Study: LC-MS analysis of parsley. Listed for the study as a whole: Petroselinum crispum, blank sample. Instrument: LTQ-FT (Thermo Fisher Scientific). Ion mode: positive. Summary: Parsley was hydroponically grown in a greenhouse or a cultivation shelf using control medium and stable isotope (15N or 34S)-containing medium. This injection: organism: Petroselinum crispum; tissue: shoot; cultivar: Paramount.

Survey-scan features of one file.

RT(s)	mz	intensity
2178	502.2495	8.2e4
2178	499.1657	8.0e4
2178	516.1924	7.0e4
2178	983.3829	4.4e4
2178	691.1108	4.4e4
2180	425.0927	8.8e4
2188	325.1394	7.2e4
2188	504.2190	5.9e4
2188	691.1350	3.7e4
2190	614.3360	4.7e4
2190	552.9029	3.9e4
2192	641.1510	1.0e5
2192	516.2288	4.0e4
2192	691.1243	3.9e4
2193	479.1184	5.2e4
2193	1281.3362	4.5e4
2197	859.2147	4.3e4
2203	727.2080	6.2e4
2203	838.3847	3.8e4
2207	552.9180	4.5e4
2208	533.1867	6.4e4
2208	614.3376	4.7e4
2208	433.1705	4.4e4
2208	577.1557	3.9e4
2208	552.9019	3.7e4
2211	1381.3688	5.2e4
2211	614.3460	4.7e4
2214	552.9249	5.1e4
2214	691.1490	4.9e4
2215	614.3570	5.1e4
2217	614.3643	5.9e4
2218	552.9310	5.1e4
2218	691.1578	4.5e4
2218	381.1755	3.7e4
2219	413.2017	4.7e4
2221	439.2174	4.0e4
2222	480.2439	8.5e4
2224	823.2208	4.7e4
2224	823.0192	3.9e4
2227	452.1914	4.3e4
2227	614.3464	4.2e4
2231	485.2228	5.7e4
2233	660.8167	8.2e4
2233	389.2169	7.8e4
2234	614.3249	4.4e4
2234	691.1114	3.8e4
2236	614.3375	5.2e4
2236	552.9063	4.6e4
2236	691.1262	4.5e4
2238	535.2023	1.2e5
2238	667.2443	8.5e4
2238	805.3129	8.2e4
2238	673.2704	8.2e4
2238	858.2245	5.4e4
2238	829.2709	4.4e4
2238	937.3556	4.0e4
2238	631.1956	3.6e4
2240	448.2177	1.2e5
2240	441.1158	8.3e4
2240	538.2858	7.1e4
2240	295.1023	5.1e4
2240	843.2689	5.0e4
2240	403.1598	4.2e4
2244	614.3317	5.4e4
2244	691.1185	4.8e4
2244	552.8982	4.6e4
2247	801.2246	1.1e5
2247	878.3651	4.5e4
2249	552.9261	4.7e4
2251	340.1014	9.5e4
2251	425.1754	4.8e4
2252	684.2130	4.9e4
2252	1054.2674	4.8e4
2252	691.1228	4.3e4
2252	552.9053	4.2e4
2252	694.2544	3.9e4
2254	614.3543	5.5e4
2254	322.0909	5.3e4
2256	482.2598	6.0e4
2256	876.3491	5.2e4
2256	465.2331	5.0e4
2256	614.3460	4.8e4
2257	798.3389	5.9e4
2257	552.9179	4.7e4
2257	691.1490	4.6e4
2261	387.2014	1.4e5
2261	447.2224	4.0e4
2262	452.1917	3.7e4
2262	881.4599	3.7e4
2262	627.1920	3.6e4
2264	727.2082	1.2e5
2264	309.1907	9.4e4
2265	458.2597	7.3e4
2267	339.0922	4.1e4
2271	371.2064	8.3e4
2271	552.9134	3.9e4
2271	691.1354	3.7e4
2279	552.9244	4.3e4
2283	614.3386	5.2e4
2284	727.1228	5.0e4
